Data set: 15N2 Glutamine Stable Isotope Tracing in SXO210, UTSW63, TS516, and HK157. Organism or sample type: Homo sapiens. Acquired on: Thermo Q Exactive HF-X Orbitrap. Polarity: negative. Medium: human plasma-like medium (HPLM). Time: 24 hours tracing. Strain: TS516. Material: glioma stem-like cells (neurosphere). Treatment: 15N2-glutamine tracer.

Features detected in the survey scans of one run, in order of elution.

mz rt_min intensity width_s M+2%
198.965 4.91 7.3e4 70 -
212.079 4.91 5.5e4 18 -
229.111 4.91 5.2e4 23 -
292.917 4.91 5.0e4 96 -
384.987 4.91 3.9e4 8 -
270.101 4.93 3.3e5 313 -
110.975 4.93 1.3e5 8 -
162.960 4.93 8.2e4 78 -
141.048 4.93 8.1e4 8 -
172.987 4.93 5.9e4 9 -
119.059 4.93 4.1e4 8 -
144.066 4.93 3.6e4 28 -
128.010 4.95 4.1e5 101 -
100.022 4.95 2.0e5 6 -
157.013 4.95 1.6e5 9 -
82.954 4.95 1.1e5 9 -
270.935 4.95 9.9e4 129 -
144.012 4.95 9.3e4 9 -
217.034 4.95 5.9e4 8 -
114.980 4.95 4.9e4 79 -
192.990 4.95 4.6e4 8 -
254.990 4.95 3.7e4 11 -
220.008 4.97 1.2e5 7 -
178.934 4.97 5.1e4 64 -
187.097 4.97 4.0e4 13 -
239.016 4.97 3.9e4 8 -
168.948 4.99 1.0e5 20 -
230.045 4.99 9.7e4 92 -
149.994 4.99 7.9e4 30 -
384.831 4.99 5.0e4 36 -
92.025 4.99 4.3e4 7 -
73.018 5.01 5.3e4 21 -
211.964 5.01 5.1e4 41 -
73.041 5.01 4.2e4 15 -
244.905 5.03 1.0e5 82 -
140.986 5.03 9.4e4 18 -
310.877 5.03 4.4e4 68 -
238.910 5.05 7.3e4 57 -
228.983 5.05 5.7e4 33 -
229.042 5.05 5.1e4 37 -
168.993 5.05 4.9e4 25 -
160.911 5.05 3.6e4 25 -
204.913 5.07 2.7e5 100 -
248.057 5.07 9.3e4 62 -
191.082 5.07 6.8e4 7 -
220.990 5.07 4.5e4 110 -
220.887 5.09 2.6e5 92 -
204.970 5.09 2.5e5 68 -
270.942 5.09 1.0e5 33 -
260.879 5.09 9.9e4 78 -
342.882 5.09 9.5e4 42 -
228.931 5.09 6.2e4 73 -
119.037 5.09 4.1e4 16 -
305.922 5.09 4.0e4 63 -
408.854 5.09 3.7e4 62 -
222.885 5.11 4.7e4 61 -
294.877 5.11 3.8e4 34 -
278.903 5.11 3.6e4 70 -
286.916 5.13 2.2e5 55 -
358.856 5.13 6.0e4 34 -
330.901 5.13 4.0e4 67 -
180.952 5.15 1.1e5 71 -
146.966 5.17 7.6e5 18 -
198.962 5.17 3.7e4 71 -
115.040 5.19 2.3e5 209 -
236.861 5.19 5.6e4 61 -
310.935 5.19 4.2e4 35 -
208.065 5.21 8.3e4 88 -
158.970 5.23 6.0e4 67 -
168.994 5.23 4.6e4 26 -
181.015 5.24 1.3e5 20 -
172.098 5.24 7.4e4 9 -
222.936 5.24 5.2e4 33 -
384.958 5.24 5.1e4 11 -
308.086 5.26 8.9e4 8 -
230.928 5.26 4.7e4 7 -
118.918 5.26 3.9e4 19 -
206.967 5.28 6.5e4 8 -
190.993 5.28 5.7e4 9 -
346.042 5.28 4.4e4 8 -
286.104 5.30 1.8e5 9 -
262.060 5.30 5.8e4 9 -
406.063 5.30 3.6e4 6 -
93.046 5.32 8.2e4 9 -
384.960 5.34 5.8e4 13 -
220.944 5.36 3.5e5 80 -
119.059 5.36 4.3e4 28 -
384.893 5.38 1.2e5 56 -
202.037 5.38 1.0e5 81 -
424.886 5.38 5.5e4 39 -
318.864 5.40 7.4e4 62 -
450.922 5.40 4.3e4 25 -
318.921 5.42 1.9e5 66 -
368.919 5.42 1.2e5 34 -
400.867 5.42 6.8e4 46 -
466.896 5.42 5.6e4 46 -
302.890 5.44 1.9e5 62 -
254.961 5.44 1.4e5 110 -
326.908 5.44 8.1e4 47 -
168.949 5.44 7.5e4 44 -
352.945 5.44 5.1e4 33 -
163.072 5.44 5.0e4 9 -
229.041 5.44 4.6e4 41 -
440.859 5.44 4.3e4 13 -
408.912 5.44 4.2e4 44 -
320.913 5.44 3.7e4 69 -
228.983 5.46 5.4e4 12 -
276.943 5.46 4.4e4 71 -
390.894 5.46 3.9e4 23 -
384.831 5.46 3.7e4 15 -
230.051 5.48 4.1e5 96 -
140.985 5.48 1.4e5 27 -
122.022 5.50 6.9e4 138 -
164.034 5.50 5.7e4 5 -
173.082 5.50 5.3e4 9 -
229.113 5.50 4.4e4 8 -
211.964 5.50 4.4e4 33 -
101.042 5.50 4.2e4 14 -
214.015 5.50 4.1e4 5 -
178.051 5.52 1.6e5 7 -
196.983 5.52 8.7e4 61 -
132.012 5.52 6.8e4 6 -
85.004 5.52 6.5e4 14 -
286.067 5.52 5.7e4 8 -
385.112 5.52 3.7e4 27 -
249.049 5.54 4.2e5 9 -
147.045 5.54 2.2e5 8 -
262.048 5.54 2.0e5 9 -
236.918 5.54 1.8e5 63 -
204.064 5.54 1.7e5 9 -
222.030 5.54 1.3e5 8 -
351.132 5.54 1.1e5 7 -
265.023 5.54 9.0e4 8 -
165.068 5.54 8.3e4 7 -
160.061 5.54 5.6e4 6 -
368.013 5.54 4.9e4 9 -
224.027 5.54 4.5e4 7 -
119.010 5.54 4.2e4 44 -
149.994 5.56 7.4e4 102 -
248.054 5.56 4.1e4 9 -
164.110 5.58 8.8e4 8 -
203.023 5.58 6.3e4 13 -
87.047 5.58 4.7e4 28 -
133.050 5.58 4.5e4 13 -
101.079 5.58 4.2e4 63 -
181.009 5.60 2.7e5 69 -
224.856 5.60 5.2e4 10 -
156.998 5.60 5.2e4 12 -
194.940 5.60 4.5e4 34 -
454.111 5.62 7.5e4 8 -
349.076 5.62 4.1e4 9 -
317.148 5.62 3.8e4 6 -
267.073 5.65 4.1e5 10 -
188.046 5.65 7.4e4 8 -
374.919 5.65 4.7e4 24 -
252.083 5.65 4.6e4 6 -
119.037 5.65 4.3e4 14 -
72.993 5.67 7.3e5 96 -
212.090 5.67 4.8e5 8 -
215.065 5.67 2.0e5 7 -
213.087 5.67 1.5e5 8 -
348.092 5.67 1.1e5 10 -
228.064 5.67 1.1e5 8 -
176.092 5.67 8.4e4 7 -
216.061 5.67 7.1e4 9 -
170.080 5.67 6.9e4 8 -
102.056 5.67 5.0e4 36 -
229.061 5.67 4.7e4 6 -
364.066 5.67 4.7e4 8 -
370.074 5.67 4.2e4 9 -
283.163 5.67 4.1e4 6 -
215.032 5.69 8.6e4 75 -
157.028 5.69 4.6e4 13 -
228.985 5.69 3.6e4 16 -
203.023 5.71 6.1e4 8 -
303.081 5.71 5.9e4 7 -
288.071 5.71 5.2e4 9 -
338.062 5.71 3.9e4 6 -
300.106 5.73 2.4e5 8 -
240.085 5.73 9.7e4 7 -
146.082 5.73 7.5e4 9 -
322.088 5.73 7.5e4 7 -
224.858 5.73 7.1e4 14 -
316.080 5.73 6.9e4 7 -
218.044 5.73 4.6e4 6 -
398.083 5.73 3.7e4 5 -
352.938 5.75 4.6e4 63 -
302.947 5.77 2.0e5 61 -
482.927 5.77 6.9e4 13 -
156.993 5.77 6.7e4 8 -
243.080 5.77 6.4e4 7 -
176.983 5.79 5.4e4 6 -
564.930 5.79 3.7e4 9 -
166.018 5.81 1.4e5 6 -
88.040 5.81 1.3e5 16 -
286.973 5.81 1.1e5 89 -
416.898 5.81 4.9e4 37 -
548.899 5.81 3.8e4 37 -
264.953 5.81 3.7e4 122 -
130.051 5.83 3.6e5 7 -
141.012 5.83 1.0e5 8 -
215.028 5.83 4.4e4 6 -
482.870 5.83 4.3e4 43 -
115.003 5.85 7.9e4 19 -
203.023 5.87 9.0e4 12 -
146.962 5.87 4.6e4 12 -
212.987 5.87 3.8e4 21 -
143.991 5.89 5.8e5 20 -
159.965 5.89 9.9e4 14 -
321.896 5.89 7.0e4 12 -
157.970 5.89 5.9e4 14 -
224.858 5.89 5.9e4 13 -
387.868 5.89 3.7e4 12 -
239.893 5.89 3.6e4 12 -
265.929 5.91 1.4e5 12 -
305.922 5.91 7.8e4 11 -
119.059 5.91 7.4e4 61 -
249.955 5.91 7.1e4 11 -
147.963 5.91 5.0e4 9 -
289.948 5.91 4.6e4 11 -
259.011 5.91 4.2e4 40 -
387.925 5.91 3.9e4 12 -
347.932 5.93 1.1e5 11 -
148.970 5.93 9.4e4 11 -
331.958 5.93 6.4e4 9 -
350.907 5.93 5.5e4 7 -
223.919 5.93 5.4e4 11 -
181.050 5.93 5.2e4 9 -
204.000 5.93 5.1e4 8 -
184.981 5.93 4.4e4 12 -
183.984 5.93 4.2e4 13 -
445.909 5.93 4.1e4 15 -
268.904 5.93 3.7e4 6 -
101.981 5.95 1.7e5 22 -
363.906 5.95 9.1e4 11 -
101.062 5.95 7.4e4 6 -
281.903 5.95 7.3e4 12 -
164.938 5.95 7.0e4 11 -
219.977 5.95 5.8e4 9 -
461.883 5.95 4.5e4 6 -
366.881 5.95 3.8e4 7 -
363.964 5.95 3.7e4 12 -
103.040 5.97 2.7e5 7 -
403.899 5.98 3.7e4 13 -
283.028 6.00 1.2e5 29 -
119.010 6.00 6.3e4 57 -
203.023 6.02 9.4e4 7 -
119.059 6.02 4.9e4 18 -
127.998 6.02 4.0e4 11 -
318.995 6.02 3.7e4 35 -
120.038 6.04 1.6e5 134 -
346.063 6.04 5.1e4 7 -
109.040 6.04 4.6e4 19 -
242.078 6.06 6.2e5 8 -
352.104 6.06 3.8e4 66 -
243.075 6.06 3.8e4 8 -
72.993 6.08 7.2e5 28 -
100.004 6.08 2.1e5 240 -
323.041 6.08 1.1e5 12 -
232.045 6.08 6.5e4 9 -
389.070 6.08 4.0e4 5 -
367.088 6.08 3.8e4 7 -
132.982 6.08 3.7e4 12 -
119.037 6.08 3.6e4 16 -
153.030 6.08 3.6e4 12 -
150.042 6.10 4.8e5 7 -
225.064 6.10 2.5e5 12 -
285.085 6.10 2.4e5 11 -
243.062 6.10 1.8e5 8 -
140.985 6.10 1.7e5 20 -
307.067 6.10 1.0e5 11 -
301.059 6.10 7.7e4 12 -
241.038 6.12 1.4e5 10 -
160.061 6.12 1.2e5 7 -
116.050 6.12 1.0e5 8 -
89.018 6.12 8.2e4 7 -
89.030 6.12 7.9e4 9 -
288.060 6.12 6.0e4 13 -
190.993 6.12 5.2e4 7 -
247.013 6.14 1.3e5 8 -
315.096 6.14 1.1e5 7 -
117.055 6.14 5.2e4 93 -
308.939 6.14 5.1e4 6 -
151.026 6.14 5.1e4 12 -
329.016 6.14 4.5e4 7 -
306.960 6.14 4.3e4 7 -
358.995 6.14 3.6e4 7 -
174.002 6.16 3.4e5 8 -
217.012 6.16 2.9e5 6 -
115.020 6.16 2.0e5 8 -
320.997 6.16 1.0e5 10 -
253.030 6.16 7.8e4 8 -
192.998 6.16 7.8e4 5 -
189.057 6.16 7.3e4 7 -
403.000 6.16 6.8e4 21 -
189.976 6.16 6.4e4 6 -
390.942 6.16 5.8e4 8 -
277.024 6.16 5.5e4 5 -
105.019 6.16 5.4e4 25 -
261.046 6.16 5.3e4 5 -
313.039 6.16 5.2e4 10 -
300.112 6.16 5.2e4 3 -
173.006 6.16 5.0e4 7 -
293.023 6.16 4.0e4 9 -
269.087 6.16 3.9e4 6 -
152.033 6.16 3.8e4 5 -
308.996 6.16 3.7e4 8 -
203.029 6.16 3.7e4 9 -
257.004 6.16 3.6e4 6 -
148.043 6.18 6.6e5 8 -
129.017 6.18 2.0e5 8 -
230.047 6.18 1.9e5 9 -
233.021 6.18 1.6e5 8 -
211.020 6.18 1.4e5 9 -
290.986 6.18 1.2e5 9 -
193.009 6.18 1.2e5 9 -
224.858 6.18 1.2e5 11 -
208.983 6.18 1.1e5 8 -
275.012 6.18 1.1e5 9 -
231.036 6.18 1.0e5 9 -
157.011 6.18 9.4e4 8 -
226.994 6.18 9.3e4 9 -
292.965 6.18 8.0e4 8 -
260.057 6.18 7.9e4 6 -
146.983 6.18 7.7e4 8 -
357.015 6.18 7.0e4 6 -
374.968 6.18 7.0e4 10 -
133.031 6.18 7.0e4 8 -
270.975 6.18 6.4e4 7 -
288.986 6.18 5.6e4 7 -
114.024 6.18 5.4e4 6 -
248.918 6.18 4.9e4 8 -
124.974 6.18 4.5e4 48 -
351.007 6.18 4.2e4 6 -
121.039 6.18 3.7e4 98 -
141.007 6.18 3.6e4 23 -
141.048 6.22 1.8e5 23 -
149.040 6.22 5.8e4 8 -
466.953 6.22 5.3e4 34 -
246.020 6.22 4.1e4 7 -
157.027 6.24 4.8e4 76 -
141.026 6.24 3.9e4 36 -
156.998 6.24 3.8e4 27 -
158.989 6.26 2.3e5 91 -
143.071 6.26 1.4e5 243 -
246.981 6.28 3.0e5 57 -
94.980 6.28 2.9e5 19 -
254.961 6.28 1.1e5 60 -
141.020 6.28 9.4e4 25 -
508.964 6.28 5.3e4 21 -
368.976 6.28 5.1e4 32 -
146.046 6.28 4.8e4 9 -
138.031 6.28 4.6e4 72 -
110.036 6.30 5.5e5 29 -
442.935 6.30 1.1e5 33 -
384.951 6.30 9.5e4 29 -
416.898 6.30 5.8e4 43 -
236.861 6.30 3.6e4 23 -
141.048 6.32 2.0e5 13 -
236.992 6.32 1.4e5 18 -
203.023 6.32 1.2e5 18 -
344.958 6.34 2.6e5 100 -
360.989 6.34 1.0e5 28 -
276.943 6.34 3.9e4 19 -
447.034 6.34 3.6e4 14 -
99.006 6.36 3.2e5 117 -
307.112 6.36 1.0e5 9 -
410.987 6.36 7.3e4 16 -
334.895 6.36 6.9e4 26 -
142.996 6.36 5.0e4 140 -
381.009 6.36 4.7e4 13 -
137.996 6.36 3.9e4 26 -
442.992 6.36 3.9e4 47 -
229.134 6.36 3.8e4 6 -
374.919 6.36 3.6e4 14 -
360.932 6.38 1.8e5 68 -
278.929 6.38 1.7e5 57 -
328.984 6.38 1.6e5 54 -
400.924 6.38 1.0e5 20 -
299.006 6.38 1.0e5 18 -
278.986 6.38 9.7e4 26 -
376.906 6.38 6.5e4 60 -
498.901 6.38 4.9e4 39 -
262.955 6.39 4.4e5 116 -
426.961 6.39 1.2e5 70 -
482.927 6.39 6.2e4 33 -
376.963 6.39 5.8e4 30 -
256.995 6.39 4.9e4 16 -
580.904 6.39 4.2e4 15 -
564.930 6.39 4.0e4 19 -
540.912 6.39 3.9e4 39 -
114.056 6.41 7.6e5 4 -
524.938 6.41 5.8e4 21 -
294.960 6.41 3.9e4 23 -
116.071 6.43 6.0e5 4 -
198.038 6.43 1.6e5 7 -
203.023 6.43 1.3e5 17 -
201.013 6.43 1.2e5 7 -
141.012 6.43 1.1e5 23 -
220.020 6.43 3.8e4 7 -
